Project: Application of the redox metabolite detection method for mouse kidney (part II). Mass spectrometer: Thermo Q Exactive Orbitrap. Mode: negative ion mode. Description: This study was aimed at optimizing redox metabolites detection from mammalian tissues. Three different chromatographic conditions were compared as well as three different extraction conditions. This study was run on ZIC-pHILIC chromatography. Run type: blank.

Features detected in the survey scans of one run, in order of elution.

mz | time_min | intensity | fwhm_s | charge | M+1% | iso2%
86.025 | 0.98 | 3.6e4 | 39 | - | - | -
123.009 | 0.98 | 3.5e4 | 24 | - | - | -
239.129 | 0.98 | 3.1e4 | 9 | - | - | -
235.134 | 0.98 | 2.8e4 | 6 | - | - | -
431.030 | 0.98 | 2.4e4 | 42 | - | - | -
168.050 | 0.98 | 2.4e4 | 9 | - | - | -
169.123 | 1.00 | 5.2e4 | 31 | - | - | -
211.134 | 1.00 | 3.5e4 | 43 | - | - | -
227.129 | 1.00 | 3.0e4 | 4 | - | - | -
93.019 | 1.00 | 3.0e4 | 8 | - | - | -
151.076 | 1.00 | 2.9e4 | 15 | - | - | -
149.061 | 1.00 | 2.8e4 | 15 | - | - | -
249.171 | 1.00 | 2.7e4 | 6 | - | - | -
309.280 | 1.00 | 2.6e4 | 17 | - | - | -
128.997 | 1.03 | 4.5e4 | 66 | - | - | -
120.972 | 1.03 | 3.3e4 | 15 | - | - | -
490.411 | 1.03 | 3.3e4 | 7 | 1 | 45 | -
116.035 | 1.03 | 2.9e4 | 9 | - | - | -
448.841 | 1.03 | 2.4e4 | 3 | - | - | -
167.058 | 1.05 | 3.8e4 | 19 | - | - | -
111.045 | 1.05 | 3.4e4 | 33 | - | - | -
125.900 | 1.05 | 3.2e4 | 21 | - | - | -
166.023 | 1.08 | 5.7e4 | 21 | - | - | -
125.061 | 1.08 | 3.7e4 | 39 | - | - | -
213.150 | 1.08 | 3.2e4 | 13 | - | - | -
206.163 | 1.08 | 3.0e4 | 21 | - | - | -
163.076 | 1.08 | 3.0e4 | 9 | - | - | -
152.035 | 1.08 | 2.7e4 | 7 | - | - | -
190.949 | 1.08 | 2.6e4 | 7 | - | - | -
262.153 | 1.08 | 2.4e4 | 10 | - | - | -
169.087 | 1.10 | 5.6e4 | 18 | - | - | -
194.940 | 1.10 | 3.8e4 | 33 | - | - | -
199.134 | 1.10 | 3.8e4 | 51 | - | - | -
235.182 | 1.10 | 2.6e4 | 5 | - | - | -
290.029 | 1.10 | 2.5e4 | 13 | - | - | -
207.012 | 1.13 | 4.0e4 | 39 | - | - | -
380.863 | 1.13 | 3.3e4 | 4 | - | - | -
94.977 | 1.15 | 5.9e4 | 7 | - | - | -
259.921 | 1.15 | 4.1e4 | 30 | - | - | -
313.164 | 1.15 | 3.0e4 | 4 | - | - | -
193.123 | 1.15 | 2.7e4 | 12 | - | - | -
250.036 | 1.15 | 2.4e4 | 7 | - | - | -
133.066 | 1.18 | 3.3e4 | 22 | - | - | -
224.166 | 1.18 | 2.8e4 | 4 | - | - | -
123.045 | 1.18 | 2.5e4 | 13 | - | - | -
268.924 | 1.20 | 5.5e4 | 9 | - | - | -
169.087 | 1.20 | 5.1e4 | 6 | - | - | -
196.011 | 1.20 | 4.3e4 | 21 | - | - | -
341.115 | 1.20 | 4.3e4 | 9 | - | - | -
234.158 | 1.20 | 3.7e4 | 25 | - | - | -
178.096 | 1.20 | 3.1e4 | 34 | - | - | -
260.918 | 1.20 | 3.0e4 | 4 | - | - | -
170.119 | 1.20 | 3.0e4 | 18 | - | - | -
153.092 | 1.20 | 2.6e4 | 6 | - | - | -
199.000 | 1.20 | 2.4e4 | 6 | - | - | -
268.236 | 1.20 | 2.4e4 | 6 | - | - | -
136.040 | 1.23 | 3.3e4 | 15 | - | - | -
442.834 | 1.23 | 3.0e4 | 7 | - | - | -
107.050 | 1.25 | 3.9e4 | 19 | - | - | -
170.028 | 1.25 | 3.7e4 | 33 | - | - | -
300.911 | 1.25 | 3.0e4 | 28 | - | - | -
139.999 | 1.25 | 2.9e4 | 7 | - | - | -
96.009 | 1.25 | 2.9e4 | 13 | - | - | -
74.025 | 1.25 | 2.7e4 | 9 | - | - | -
260.129 | 1.25 | 2.4e4 | 4 | - | - | -
219.940 | 1.28 | 4.2e4 | 46 | - | - | -
253.145 | 1.28 | 3.4e4 | 7 | - | - | -
139.938 | 1.28 | 3.3e4 | 15 | - | - | -
168.050 | 1.28 | 2.9e4 | 7 | - | - | -
156.952 | 1.28 | 2.9e4 | 19 | - | - | -
273.883 | 1.28 | 2.8e4 | 4 | - | - | -
196.867 | 1.28 | 2.8e4 | 6 | - | - | -
184.961 | 1.28 | 2.7e4 | 9 | - | - | -
128.997 | 1.30 | 4.1e4 | 10 | - | - | -
174.955 | 1.30 | 3.8e4 | 40 | - | - | -
150.002 | 1.30 | 3.5e4 | 12 | - | - | -
251.096 | 1.30 | 2.4e4 | 3 | - | - | -
169.087 | 1.33 | 4.0e4 | 6 | - | - | -
277.145 | 1.33 | 3.1e4 | 12 | - | - | -
112.004 | 1.33 | 2.7e4 | 7 | - | - | -
280.207 | 1.35 | 4.0e4 | 8 | - | - | -
242.176 | 1.35 | 2.7e4 | 7 | - | - | -
213.015 | 1.35 | 2.5e4 | 9 | - | - | -
260.129 | 1.35 | 2.5e4 | 4 | - | - | -
322.893 | 1.35 | 2.5e4 | 19 | - | - | -
116.035 | 1.35 | 2.4e4 | 16 | - | - | -
125.900 | 1.38 | 4.9e4 | 6 | - | - | -
353.201 | 1.38 | 4.4e4 | 4 | - | - | -
170.997 | 1.38 | 4.2e4 | 21 | - | - | -
126.092 | 1.38 | 3.1e4 | 22 | - | - | -
316.890 | 1.38 | 2.4e4 | 4 | - | - | -
223.076 | 1.40 | 2.6e4 | 6 | - | - | -
159.103 | 1.43 | 3.4e4 | 19 | - | - | -
111.045 | 1.43 | 3.2e4 | 9 | - | - | -
120.972 | 1.43 | 3.2e4 | 10 | - | - | -
416.842 | 1.43 | 2.9e4 | 5 | - | - | -
211.134 | 1.43 | 2.9e4 | 9 | - | - | -
139.004 | 1.43 | 2.4e4 | 7 | - | - | -
279.907 | 1.43 | 2.4e4 | 6 | - | - | -
141.056 | 1.45 | 4.5e4 | 22 | - | - | -
163.077 | 1.45 | 3.6e4 | 31 | - | - | -
173.082 | 1.45 | 3.3e4 | 27 | - | - | -
160.970 | 1.45 | 2.9e4 | 7 | - | - | -
92.025 | 1.45 | 2.5e4 | 7 | - | - | -
438.866 | 1.45 | 2.5e4 | 4 | - | - | -
298.157 | 1.48 | 4.1e4 | 6 | - | - | -
110.025 | 1.48 | 3.7e4 | 25 | - | - | -
201.113 | 1.48 | 2.7e4 | 18 | - | - | -
178.095 | 1.48 | 2.7e4 | 16 | - | - | -
188.093 | 1.50 | 3.5e4 | 43 | - | - | -
93.018 | 1.50 | 3.1e4 | 10 | - | - | -
221.082 | 1.50 | 2.8e4 | 4 | - | - | -
267.160 | 1.50 | 2.6e4 | 4 | - | - | -
96.009 | 1.53 | 3.2e4 | 6 | - | - | -
269.212 | 1.53 | 3.1e4 | 8 | - | - | -
262.907 | 1.53 | 3.1e4 | 10 | - | - | -
328.879 | 1.53 | 2.9e4 | 5 | - | - | -
199.134 | 1.53 | 2.9e4 | 6 | - | - | -
361.888 | 1.53 | 2.9e4 | 9 | - | - | -
187.061 | 1.53 | 2.8e4 | 6 | - | - | -
78.967 | 1.53 | 2.6e4 | 6 | - | - | -
173.118 | 1.53 | 2.6e4 | 37 | - | - | -
223.134 | 1.55 | 4.5e4 | 9 | - | - | -
328.925 | 1.55 | 3.6e4 | 7 | - | - | -
123.056 | 1.55 | 3.6e4 | 10 | - | - | -
150.002 | 1.55 | 3.6e4 | 25 | - | - | -
125.900 | 1.55 | 3.4e4 | 12 | - | - | -
322.893 | 1.55 | 3.4e4 | 4 | - | - | -
141.019 | 1.55 | 3.1e4 | 12 | - | - | -
93.019 | 1.55 | 2.6e4 | 9 | - | - | -
123.045 | 1.55 | 2.5e4 | 7 | - | - | -
100.040 | 1.55 | 2.5e4 | 15 | - | - | -
380.862 | 1.58 | 3.7e4 | 4 | - | - | -
283.256 | 1.58 | 2.9e4 | 19 | - | - | -
170.119 | 1.60 | 4.2e4 | 9 | - | - | -
153.092 | 1.60 | 3.6e4 | 12 | - | - | -
192.103 | 1.60 | 3.4e4 | 36 | - | - | -
464.862 | 1.60 | 3.2e4 | 6 | - | - | -
234.932 | 1.60 | 3.1e4 | 12 | - | - | -
236.125 | 1.60 | 2.5e4 | 6 | - | - | -
84.991 | 1.60 | 2.4e4 | 6 | - | - | -
160.949 | 1.63 | 5.0e4 | 69 | - | - | -
524.829 | 1.63 | 3.7e4 | 6 | - | - | -
128.997 | 1.63 | 3.6e4 | 21 | - | - | -
196.011 | 1.63 | 3.3e4 | 19 | - | - | -
321.211 | 1.63 | 3.0e4 | 4 | - | - | -
107.050 | 1.63 | 3.0e4 | 36 | - | - | -
105.056 | 1.63 | 2.9e4 | 40 | - | - | -
227.129 | 1.65 | 3.0e4 | 3 | - | - | -
134.973 | 1.65 | 3.0e4 | 12 | - | - | -
235.134 | 1.65 | 2.5e4 | 12 | - | - | -
133.066 | 1.65 | 2.4e4 | 9 | - | - | -
125.900 | 1.68 | 5.3e4 | 7 | - | - | -
359.892 | 1.68 | 4.9e4 | 13 | - | - | -
170.997 | 1.68 | 4.3e4 | 12 | - | - | -
207.012 | 1.68 | 3.7e4 | 19 | - | - | -
236.096 | 1.68 | 3.5e4 | 6 | - | - | -
145.087 | 1.68 | 2.7e4 | 13 | - | - | -
328.879 | 1.68 | 2.7e4 | 6 | - | - | -
130.993 | 1.70 | 2.9e4 | 10 | - | - | -
180.989 | 1.70 | 2.8e4 | 21 | - | - | -
416.842 | 1.70 | 2.7e4 | 7 | - | - | -
152.043 | 1.70 | 2.6e4 | 10 | - | - | -
268.236 | 1.73 | 3.2e4 | 4 | - | - | -
182.931 | 1.73 | 2.9e4 | 6 | - | - | -
300.911 | 1.73 | 2.8e4 | 12 | - | - | -
201.113 | 1.73 | 2.7e4 | 6 | - | - | -
321.896 | 1.75 | 5.0e4 | 10 | - | - | -
460.847 | 1.75 | 3.4e4 | 19 | - | - | -
170.028 | 1.75 | 2.6e4 | 13 | - | - | -
154.015 | 1.78 | 3.7e4 | 22 | - | - | -
226.181 | 1.78 | 3.6e4 | 7 | - | - | -
298.047 | 1.78 | 3.2e4 | 4 | - | - | -
101.981 | 1.78 | 2.9e4 | 7 | - | - | -
103.040 | 1.80 | 5.5e4 | 18 | - | - | -
194.989 | 1.80 | 3.0e4 | 15 | - | - | -
141.019 | 1.80 | 2.8e4 | 13 | - | - | -
526.819 | 1.80 | 2.6e4 | 4 | - | - | -
312.011 | 1.80 | 2.6e4 | 12 | - | - | -
262.145 | 1.80 | 2.5e4 | 7 | - | - | -
283.256 | 1.82 | 2.5e4 | 15 | - | - | -
179.056 | 1.83 | 4.1e4 | 16 | - | - | -
259.932 | 1.83 | 2.7e4 | 6 | - | - | -
431.031 | 1.83 | 2.7e4 | 10 | - | - | -
123.056 | 1.83 | 2.6e4 | 10 | - | - | -
125.024 | 1.83 | 2.5e4 | 10 | - | - | -
236.870 | 1.83 | 2.4e4 | 15 | - | - | -
302.928 | 1.85 | 2.4e4 | 6 | - | - | -
159.066 | 1.85 | 3.7e4 | 28 | - | - | -
336.899 | 1.88 | 5.3e4 | 6 | - | - | -
169.087 | 1.88 | 4.8e4 | 9 | - | - | -
314.078 | 1.88 | 3.7e4 | 7 | - | - | -
77.969 | 1.88 | 3.3e4 | 12 | - | - | -
213.015 | 1.88 | 3.0e4 | 13 | - | - | -
74.994 | 1.88 | 2.9e4 | 15 | - | - | -
149.061 | 1.88 | 2.9e4 | 15 | - | - | -
373.046 | 1.90 | 2.7e4 | 12 | - | - | -
138.988 | 1.90 | 2.6e4 | 10 | - | - | -
109.041 | 1.90 | 2.4e4 | 12 | - | - | -
242.176 | 1.90 | 2.4e4 | 4 | - | - | -
